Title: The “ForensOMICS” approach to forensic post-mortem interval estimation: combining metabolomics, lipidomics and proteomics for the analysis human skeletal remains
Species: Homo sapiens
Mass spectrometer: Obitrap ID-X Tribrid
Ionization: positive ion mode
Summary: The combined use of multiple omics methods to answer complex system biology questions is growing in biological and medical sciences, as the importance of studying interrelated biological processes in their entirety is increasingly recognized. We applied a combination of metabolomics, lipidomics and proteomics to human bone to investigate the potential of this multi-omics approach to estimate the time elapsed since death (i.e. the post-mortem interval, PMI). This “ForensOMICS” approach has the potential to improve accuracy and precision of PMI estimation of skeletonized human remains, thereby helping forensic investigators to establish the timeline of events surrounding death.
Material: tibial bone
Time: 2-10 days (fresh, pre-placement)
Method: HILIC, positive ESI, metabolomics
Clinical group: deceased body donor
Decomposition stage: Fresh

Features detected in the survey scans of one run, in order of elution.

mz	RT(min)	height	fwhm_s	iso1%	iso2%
141.9827	7.40	8.5e4	2	-	-
553.7228	7.40	8.1e4	5	-	-
488.8209	7.40	7.7e4	5	-	-
583.0734	7.40	7.6e4	8	-	-
638.6982	7.40	7.2e4	22	-	-
568.7150	7.40	6.9e4	13	-	-
429.8089	7.40	6.8e4	5	-	-
538.3434	7.40	6.7e4	8	-	-
258.1914	7.40	6.7e4	3	-	-
154.0969	7.41	1.9e5	5	-	-
476.2129	7.42	1.1e5	5	-	-
570.2862	7.42	7.9e4	6	-	-
384.1874	7.43	7.0e4	6	-	-
229.1651	7.43	6.3e4	4	-	-
301.8874	7.44	7.2e4	11	-	-
615.3439	7.44	6.5e4	6	-	-
385.2442	7.45	9.0e4	4	-	-
173.4624	7.46	1.6e5	2	-	-
508.3243	7.46	1.4e5	6	-	-
387.2599	7.46	1.3e5	4	-	-
328.2321	7.46	1.3e5	27	-	-
685.6494	7.46	9.0e4	2	-	-
710.4463	7.46	8.7e4	6	-	-
304.1316	7.46	7.7e4	5	-	-
866.0960	7.46	7.4e4	5	-	-
483.2551	7.47	1.5e5	5	26	-
697.4385	7.48	1.3e5	3	-	-
582.2901	7.48	9.8e4	4	-	-
728.5856	7.48	9.4e4	9	-	-
416.2848	7.48	9.3e4	19	-	-
671.3821	7.48	7.0e4	5	-	-
270.1916	7.49	1.9e5	4	-	-
504.3366	7.49	6.7e4	5	-	-
398.2028	7.49	6.7e4	6	-	-
118.0858	7.50	3.2e5	38	-	-
200.1387	7.50	2.5e5	4	-	-
143.1174	7.50	1.7e5	3	-	-
523.3340	7.50	1.2e5	9	-	-
797.9967	7.50	1.1e5	3	-	-
496.2506	7.50	1.1e5	5	-	-
141.0654	7.50	1.0e5	5	-	-
651.3440	7.50	9.1e4	5	-	-
491.2235	7.50	7.8e4	5	-	-
371.2034	7.50	7.4e4	5	-	-
721.5049	7.50	7.0e4	26	-	-
142.0971	7.50	6.6e4	4	-	-
568.3988	7.50	6.6e4	3	-	-
202.1293	7.51	7.0e4	4	-	-
155.0923	7.51	6.7e4	4	-	-
287.1341	7.51	6.7e4	5	-	-
144.0651	7.53	6.8e4	5	-	-
373.2442	7.53	6.3e4	5	-	-
274.1501	7.54	1.6e5	5	-	-
442.2288	7.56	8.1e4	6	-	-
244.1761	7.59	7.3e4	4	-	-
285.1913	7.60	1.2e5	4	-	-
173.4614	7.60	2.9e5	3	-	-
157.1080	7.60	2.5e5	4	-	-
363.2135	7.60	2.4e5	4	-	-
509.3338	7.60	2.1e5	4	34	-
196.1188	7.60	1.5e5	5	-	-
372.2590	7.60	1.4e5	12	-	-
753.9712	7.60	1.2e5	5	57	-
198.1232	7.60	1.2e5	3	-	-
495.2555	7.60	1.1e5	5	-	-
469.2396	7.60	8.9e4	12	-	-
393.2096	7.60	7.6e4	2	-	-
567.6952	7.60	6.5e4	5	-	-
463.2545	7.60	6.4e4	6	-	-
112.0866	7.61	7.2e4	6	-	-
140.0814	7.62	1.3e5	6	-	-
145.1331	7.64	1.2e5	6	-	-
703.3399	7.64	7.6e4	3	-	-
155.0923	7.65	2.4e5	5	-	-
336.1909	7.65	8.1e4	5	-	-
182.1283	7.65	7.9e4	3	-	-
248.1485	7.65	6.4e4	5	-	-
284.1708	7.67	1.4e5	5	-	-
256.1760	7.69	3.9e5	4	13	-
296.1232	7.69	1.5e5	4	-	-
329.2287	7.69	9.8e4	4	-	-
270.1917	7.69	7.6e4	5	-	-
567.3603	7.69	7.2e4	5	-	-
541.2720	7.69	6.4e4	4	-	-
351.1060	7.69	6.3e4	4	-	-
498.2185	7.69	6.3e4	5	-	-
367.1608	7.70	2.9e5	4	13	-
442.2400	7.70	1.8e5	4	-	-
129.1018	7.70	1.5e5	4	-	-
295.1392	7.70	1.4e5	4	-	-
563.4014	7.70	1.3e5	3	-	-
315.2130	7.70	1.2e5	4	-	-
244.1759	7.70	8.4e4	4	-	-
554.2917	7.70	7.4e4	4	-	-
271.1391	7.70	6.3e4	4	-	-
572.2311	7.73	1.6e5	5	26	-
173.4625	7.73	1.6e5	4	-	-
141.9581	7.73	1.2e5	4	-	-
595.3068	7.73	1.1e5	5	52	-
235.1181	7.73	6.9e4	4	-	-
